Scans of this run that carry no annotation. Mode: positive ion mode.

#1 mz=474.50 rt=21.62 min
223.1709 [53%]  389.3423 [54%]  401.3436 [44%]  403.3584 [56%]  405.3742 [63%]  413.3444 [68%]  415.3562 [64%]  419.3516 [46%]  431.3534 [92%]  433.3698 [58%]  445.3372 [51%]  447.3473 [51%]  449.3662 [100%]  459.3040 [55%]  461.3285 [45%]  463.3452 [65%]  465.3668 [81%]  467.3752 [89%]

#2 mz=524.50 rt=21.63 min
281.0529 [38%]  475.3860 [35%]  493.3910 [31%]  501.3975 [80%]  502.4025 [33%]  503.3242 [31%]  503.4120 [64%]  505.3327 [100%]  506.3364 [36%]  507.3477 [64%]  508.3501 [30%]  509.3690 [32%]  513.3506 [27%]  515.3722 [31%]  517.3908 [35%]  519.4072 [68%]  520.4088 [32%]  521.4205 [53%]

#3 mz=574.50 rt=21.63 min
279.2351 [31%]  519.4056 [25%]  550.6320 [100%]  551.3727 [84%]  551.6354 [48%]  552.3928 [65%]  553.3984 [43%]  555.3458 [37%]  557.3650 [91%]  558.3693 [44%]  559.3898 [55%]  559.4693 [47%]  560.3878 [25%]  560.4722 [22%]  561.4114 [45%]  561.4818 [34%]  562.4162 [20%]  563.4294 [34%]

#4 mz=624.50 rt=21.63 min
355.0716 [57%]  601.3857 [60%]  603.4111 [53%]  603.5156 [45%]  605.4185 [68%]  607.4513 [62%]  609.4652 [44%]  610.1856 [78%]  611.1815 [53%]  611.3774 [55%]  612.1877 [39%]  615.3450 [40%]  615.4439 [72%]  617.4590 [100%]  618.4626 [56%]  619.4777 [84%]  620.4719 [72%]  621.4089 [72%]

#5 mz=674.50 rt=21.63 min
184.0736 [100%]  267.1241 [16%]  323.1870 [24%]  471.2398 [17%]  489.2506 [26%]  527.3027 [28%]  545.3149 [56%]  546.3158 [24%]  601.3754 [26%]  651.4574 [29%]  657.4390 [22%]  659.4026 [17%]  661.4116 [16%]  661.5248 [17%]  663.4406 [35%]  664.4503 [19%]  665.4349 [18%]  667.4607 [18%]

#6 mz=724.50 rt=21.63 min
184.0731 [85%]  185.0753 [11%]  664.4681 [4%]  680.4442 [16%]  681.4493 [7%]  682.4550 [6%]  701.3923 [4%]  701.5604 [100%]  702.5656 [58%]  703.5720 [47%]  704.5781 [21%]  705.5851 [5%]  706.5351 [3%]  713.5026 [4%]  715.5783 [4%]  719.5609 [5%]

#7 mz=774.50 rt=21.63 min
184.0721 [100%]  752.4887 [28%]  753.5132 [52%]  754.5518 [52%]  755.4998 [27%]  757.5249 [56%]  758.2213 [36%]  758.5578 [72%]  759.2234 [27%]  759.5574 [35%]  760.2180 [34%]  760.5533 [41%]  761.5872 [28%]  766.5272 [40%]  767.5343 [35%]  768.5447 [40%]  770.5298 [52%]  772.5683 [80%]

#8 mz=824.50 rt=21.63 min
184.0736 [83%]  739.5100 [39%]  801.5803 [49%]  802.5840 [33%]  804.6136 [33%]  807.4943 [30%]  809.4959 [27%]  810.5582 [39%]  811.5004 [43%]  813.4435 [27%]  814.5757 [100%]  815.4410 [26%]  815.5639 [97%]  816.5692 [87%]  817.5856 [51%]  819.6024 [26%]  820.5552 [25%]  822.5504 [44%]

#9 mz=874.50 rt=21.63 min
599.5044 [100%]  603.5345 [57%]  627.5298 [81%]  739.5163 [39%]  740.5245 [31%]  851.5558 [41%]  852.5228 [36%]  853.5504 [53%]  854.5578 [76%]  855.5984 [36%]  857.5677 [34%]  858.6012 [50%]  859.5328 [62%]  863.5853 [34%]  864.5652 [36%]  866.5893 [45%]  872.5441 [41%]  874.5009 [31%]

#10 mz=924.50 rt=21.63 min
627.5352 [100%]  628.5409 [38%]  887.5712 [32%]  901.5145 [44%]  902.5129 [23%]  902.5859 [19%]  905.5734 [24%]  907.2670 [25%]  909.5861 [28%]  910.6303 [22%]  911.4521 [27%]  911.5649 [20%]  912.4472 [30%]  913.5496 [31%]  915.4220 [27%]  919.4926 [23%]  921.4875 [22%]  924.4937 [18%]

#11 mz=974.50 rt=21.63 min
477.2996 [35%]  505.3296 [36%]  507.3482 [48%]  529.3250 [32%]  541.2598 [49%]  739.5122 [38%]  951.5103 [65%]  953.5358 [37%]  955.6188 [38%]  956.6519 [37%]  957.5779 [45%]  963.4858 [100%]  963.5905 [47%]  964.4651 [51%]  965.4772 [43%]  966.5337 [42%]  967.4850 [37%]  967.6076 [37%]

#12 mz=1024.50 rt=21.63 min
565.2527 [55%]  569.3077 [65%]  595.3130 [57%]  599.3663 [57%]  739.5282 [71%]  740.5137 [47%]  741.5240 [48%]  1001.6211 [58%]  1002.6829 [100%]  1003.6021 [62%]  1003.6975 [76%]  1004.4448 [68%]  1009.6363 [48%]  1010.6181 [52%]  1011.6390 [50%]  1013.6605 [78%]  1017.6830 [62%]  1018.6464 [67%]

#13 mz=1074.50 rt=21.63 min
573.3657 [31%]  613.3209 [33%]  634.2645 [33%]  635.3031 [37%]  739.5133 [50%]  1055.3660 [51%]  1055.7588 [32%]  1058.6764 [45%]  1061.6561 [38%]  1063.5715 [35%]  1065.5685 [42%]  1066.6211 [57%]  1067.6387 [100%]  1068.6556 [100%]  1069.6736 [53%]  1070.7137 [39%]  1071.6836 [60%]  1072.6550 [33%]

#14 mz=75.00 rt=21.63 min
51.0237 [5%]  53.0019 [15%]  53.0385 [8%]  54.0019 [4%]  55.0547 [5%]  58.0321 [5%]  59.0492 [100%]  60.0473 [15%]  61.0273 [6%]  61.0433 [4%]  65.0390 [5%]  67.0546 [9%]  69.0454 [19%]  70.0651 [5%]  72.0422 [4%]  72.0813 [5%]  73.0640 [5%]

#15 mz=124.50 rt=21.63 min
59.0492 [100%]  59.0728 [15%]  65.0388 [62%]  72.0805 [19%]  73.0644 [54%]  77.0379 [20%]  79.0551 [18%]  91.0544 [17%]  93.0580 [24%]  106.0647 [13%]  107.0733 [18%]  108.0798 [23%]  118.0870 [56%]  119.0874 [18%]  120.0807 [17%]  121.0275 [33%]  121.0887 [13%]  122.0976 [36%]

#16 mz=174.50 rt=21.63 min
59.0491 [11%]  73.0662 [9%]  77.0399 [9%]  91.0549 [9%]  93.0707 [11%]  102.0922 [9%]  107.0799 [10%]  121.1013 [9%]  133.0660 [9%]  135.0463 [8%]  149.0245 [32%]  149.1212 [8%]  150.0276 [8%]  158.0951 [11%]  158.1555 [100%]  159.1021 [9%]  159.1593 [11%]  161.0962 [9%]

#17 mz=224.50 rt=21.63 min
57.0706 [13%]  67.0544 [14%]  69.0705 [12%]  79.0547 [15%]  93.0713 [13%]  95.0866 [13%]  105.0709 [14%]  119.0858 [17%]  133.1018 [12%]  145.1011 [13%]  149.0233 [66%]  159.0650 [19%]  205.1586 [100%]  206.1630 [19%]  207.1700 [15%]  217.1116 [16%]  219.1726 [20%]  220.1822 [30%]

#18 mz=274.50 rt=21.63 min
57.0689 [4%]  81.0685 [4%]  95.0837 [4%]  121.0280 [3%]  149.0228 [100%]  150.0260 [10%]  205.0858 [9%]  256.2971 [7%]  270.2785 [6%]

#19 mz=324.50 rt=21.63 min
112.8937 [12%]  133.0949 [17%]  147.0802 [19%]  151.0967 [26%]  279.2333 [17%]  281.2504 [29%]  289.2713 [15%]  291.2347 [30%]  304.2983 [22%]  305.2420 [12%]  307.2502 [13%]  312.3596 [100%]  313.2452 [12%]  313.2773 [20%]  313.3604 [20%]  314.3545 [13%]  317.1145 [20%]  319.2820 [14%]

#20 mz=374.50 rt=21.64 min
129.0551 [21%]  133.0914 [24%]  149.0238 [100%]  151.0983 [24%]  195.1232 [41%]  333.2967 [21%]  335.2841 [20%]  338.3413 [48%]  341.0968 [23%]  350.3066 [18%]  355.0726 [38%]  359.2905 [20%]  361.3073 [26%]  363.3036 [36%]  365.1641 [18%]  365.2886 [25%]  371.2528 [23%]  371.3075 [21%]

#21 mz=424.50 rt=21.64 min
133.0913 [30%]  185.0834 [30%]  385.3172 [47%]  387.3290 [40%]  389.3382 [45%]  391.3365 [35%]  401.3392 [51%]  403.3311 [96%]  405.3487 [81%]  407.3257 [33%]  409.3116 [29%]  411.3263 [29%]  413.3448 [47%]  415.3282 [77%]  417.3324 [40%]  419.3406 [35%]  421.3452 [100%]  422.3446 [42%]

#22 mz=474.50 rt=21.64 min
223.1723 [74%]  389.3458 [59%]  401.3451 [49%]  403.3602 [47%]  405.3712 [57%]  413.3426 [54%]  415.3562 [55%]  431.3557 [98%]  433.3736 [60%]  445.3369 [61%]  447.3538 [47%]  449.3663 [100%]  450.3685 [45%]  459.3036 [47%]  462.3551 [45%]  463.3496 [78%]  465.3692 [87%]  467.3761 [84%]

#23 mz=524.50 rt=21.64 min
281.0536 [32%]  475.3929 [33%]  483.3858 [25%]  485.3972 [25%]  493.3942 [27%]  501.3964 [82%]  502.3993 [30%]  503.4118 [67%]  504.4148 [27%]  505.3322 [100%]  506.3361 [36%]  507.3474 [68%]  509.3777 [29%]  515.3752 [36%]  517.3893 [41%]  519.4092 [65%]  520.4103 [36%]  521.4227 [56%]

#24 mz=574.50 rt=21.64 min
279.2352 [27%]  519.4110 [23%]  550.6323 [100%]  551.3745 [61%]  551.6354 [40%]  552.4003 [44%]  553.3947 [39%]  555.3524 [29%]  557.3664 [80%]  558.3724 [24%]  559.3894 [63%]  559.4754 [31%]  560.3947 [21%]  561.4167 [46%]  561.4932 [25%]  562.4128 [20%]  563.4281 [31%]  571.3392 [20%]

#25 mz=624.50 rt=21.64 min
355.0713 [50%]  601.3855 [64%]  603.4023 [62%]  603.5181 [50%]  605.4171 [77%]  606.4217 [49%]  607.4406 [63%]  609.4461 [69%]  610.1863 [83%]  611.1808 [56%]  613.3281 [58%]  615.3519 [66%]  615.4440 [67%]  617.4589 [90%]  618.4372 [66%]  619.4735 [99%]  620.4536 [95%]  621.4189 [100%]

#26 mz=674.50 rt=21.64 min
184.0747 [100%]  267.1253 [15%]  323.1885 [26%]  433.1884 [18%]  489.2481 [25%]  527.3050 [18%]  545.3146 [44%]  546.3204 [19%]  601.3745 [23%]  650.4413 [18%]  651.4578 [35%]  652.4586 [18%]  657.4335 [30%]  659.4067 [22%]  661.4064 [20%]  663.4401 [37%]  664.4360 [22%]  665.4437 [20%]

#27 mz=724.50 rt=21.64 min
184.0736 [92%]  185.0780 [10%]  680.4461 [14%]  681.4426 [6%]  682.4483 [7%]  701.5609 [100%]  702.5643 [57%]  703.5753 [50%]  704.5786 [24%]  705.5752 [4%]  709.3802 [3%]  711.4717 [3%]  713.5031 [3%]  715.5693 [6%]  716.5524 [4%]  718.4958 [4%]  719.5688 [7%]  722.5179 [3%]

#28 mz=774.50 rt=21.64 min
184.0725 [75%]  753.5342 [47%]  754.5311 [61%]  755.5312 [38%]  757.5209 [31%]  758.2249 [62%]  758.5632 [50%]  759.2328 [50%]  759.5711 [50%]  760.5807 [43%]  761.5814 [35%]  766.5217 [35%]  767.5074 [40%]  768.4861 [31%]  769.5204 [29%]  770.5239 [56%]  771.5277 [34%]  772.5699 [100%]

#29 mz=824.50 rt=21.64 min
184.0742 [56%]  739.5440 [31%]  802.6060 [25%]  803.5961 [30%]  807.4749 [27%]  809.5573 [25%]  810.5676 [25%]  811.5112 [50%]  812.5336 [36%]  813.4965 [27%]  814.5533 [100%]  815.5679 [53%]  816.5747 [62%]  817.5023 [29%]  817.5851 [46%]  818.5927 [49%]  820.5716 [27%]  822.5471 [35%]

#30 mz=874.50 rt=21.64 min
599.5105 [78%]  603.5379 [57%]  627.5257 [60%]  851.5248 [53%]  852.5169 [71%]  853.5320 [69%]  854.5817 [82%]  855.5278 [61%]  856.5483 [56%]  857.5165 [38%]  859.5589 [57%]  860.5472 [36%]  861.5248 [48%]  863.5681 [35%]  865.6084 [37%]  867.5869 [69%]  869.5519 [58%]  872.5406 [100%]

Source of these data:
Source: Homo sapiens
Instrument: TripleTOF 5600+
Method: SWATH positive mode
Clinical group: NASH with hepatocellular carcinoma
Material: serum
Data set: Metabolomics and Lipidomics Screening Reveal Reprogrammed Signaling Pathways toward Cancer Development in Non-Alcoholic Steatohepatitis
